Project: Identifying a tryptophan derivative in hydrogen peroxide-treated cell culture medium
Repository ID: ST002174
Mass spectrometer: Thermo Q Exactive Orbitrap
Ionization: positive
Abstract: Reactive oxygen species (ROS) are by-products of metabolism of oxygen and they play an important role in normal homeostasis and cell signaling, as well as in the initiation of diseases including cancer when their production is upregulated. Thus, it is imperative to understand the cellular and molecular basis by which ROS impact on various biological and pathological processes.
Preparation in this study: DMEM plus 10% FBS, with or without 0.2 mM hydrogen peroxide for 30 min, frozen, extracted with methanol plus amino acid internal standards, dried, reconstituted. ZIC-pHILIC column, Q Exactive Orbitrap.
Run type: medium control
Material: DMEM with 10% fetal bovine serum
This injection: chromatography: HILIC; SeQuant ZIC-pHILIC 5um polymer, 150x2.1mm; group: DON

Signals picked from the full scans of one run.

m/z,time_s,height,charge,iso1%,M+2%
307.082,848,1.4e5,-,-,-
224.978,848,1.0e5,-,-,-
613.158,848,4.6e4,-,-,-
311.597,848,2.7e4,-,-,-
212.038,849,7.9e4,-,-,-
212.152,852,7.3e4,-,-,-
278.572,852,3.1e4,-,-,-
135.117,854,2.7e4,-,-,-
338.923,855,3.1e4,-,-,-
102.092,856,3.8e4,-,-,-
183.965,858,7.4e4,-,-,-
279.070,858,3.8e4,2,44,-
382.836,858,3.2e4,-,-,-
278.861,858,2.6e4,-,-,-
198.943,858,2.5e4,-,-,-
262.887,860,1.6e5,-,-,-
277.127,860,3.1e4,-,-,-
322.945,860,2.9e4,-,-,-
213.095,860,2.8e4,-,-,-
212.152,862,7.0e4,-,-,-
297.897,862,3.6e4,-,-,-
240.905,862,3.1e4,-,-,-
236.985,862,2.5e4,-,-,-
257.932,863,9.2e4,-,-,-
212.040,863,7.4e4,-,-,-
176.961,863,5.2e4,-,-,-
467.187,863,4.0e4,-,-,-
372.925,863,3.5e4,-,-,-
333.967,863,3.2e4,-,-,-
144.951,863,2.7e4,-,-,-
235.950,865,3.3e4,-,-,-
252.976,866,1.6e5,-,-,-
481.902,867,3.9e4,-,-,-
137.983,869,2.3e5,-,-,-
244.023,869,1.4e5,-,-,-
104.126,869,1.1e5,-,-,-
937.983,869,4.3e4,1,35,38
712.951,869,3.6e4,-,-,-
221.007,869,3.4e4,-,-,-
363.014,870,2.0e5,-,-,-
260.000,870,1.7e5,-,-,-
593.002,870,1.2e5,1,10,-
478.008,870,1.2e5,-,-,-
230.994,870,8.7e4,-,-,-
250.017,870,5.7e4,-,-,-
822.989,870,4.7e4,1,29,35
135.023,870,4.5e4,-,-,-
104.126,871,8.6e4,-,-,-
707.996,874,8.9e4,1,18,-
218.974,875,1.2e5,-,-,-
594.997,875,2.7e4,-,-,-
170.096,875,2.5e4,-,-,-
202.996,877,1.0e5,1,14,-
367.970,877,6.9e4,-,-,-
597.958,877,6.0e4,-,-,-
465.925,877,5.9e4,-,-,-
366.908,877,5.7e4,-,-,-
482.964,877,5.6e4,-,-,-
290.071,877,4.1e4,-,-,-
942.938,877,3.1e4,-,-,-
318.111,877,3.0e4,-,-,-
212.149,878,7.2e4,-,-,-
104.145,879,6.5e4,-,-,-
292.941,880,1.0e5,-,-,-
74.085,880,7.5e4,-,-,-
212.037,880,7.2e4,-,-,-
625.006,880,3.9e4,-,-,-
391.957,880,3.5e4,-,-,-
144.950,880,3.2e4,-,-,-
212.187,880,3.2e4,-,-,-
602.913,880,2.5e4,-,-,-
257.931,882,1.1e5,-,-,-
212.040,882,6.7e4,-,-,-
276.963,882,5.5e4,-,-,-
372.925,882,4.3e4,-,-,-
338.923,882,4.1e4,-,-,-
297.896,882,4.1e4,-,-,-
396.912,882,3.8e4,-,-,-
470.880,882,3.5e4,-,-,-
486.857,882,2.7e4,-,-,-
487.919,882,2.6e4,-,-,-
215.094,882,2.6e4,-,-,-
317.990,882,2.5e4,-,-,-
319.095,883,3.9e4,-,-,-
182.083,883,3.1e4,-,-,-
262.887,884,1.8e5,-,-,-
104.068,884,6.3e4,-,-,-
382.836,884,4.1e4,-,-,-
220.915,884,2.8e4,-,-,-
158.912,884,2.6e4,-,-,-
142.938,885,3.1e5,-,-,-
104.146,885,9.9e4,-,-,-
105.130,885,8.5e4,-,-,-
188.115,885,5.6e4,-,-,-
117.102,885,3.3e4,-,-,-
303.901,885,3.3e4,-,-,-
240.905,885,3.1e4,-,-,-
322.945,885,2.9e4,-,-,-
278.861,885,2.6e4,-,-,-
124.041,887,8.6e4,-,-,-
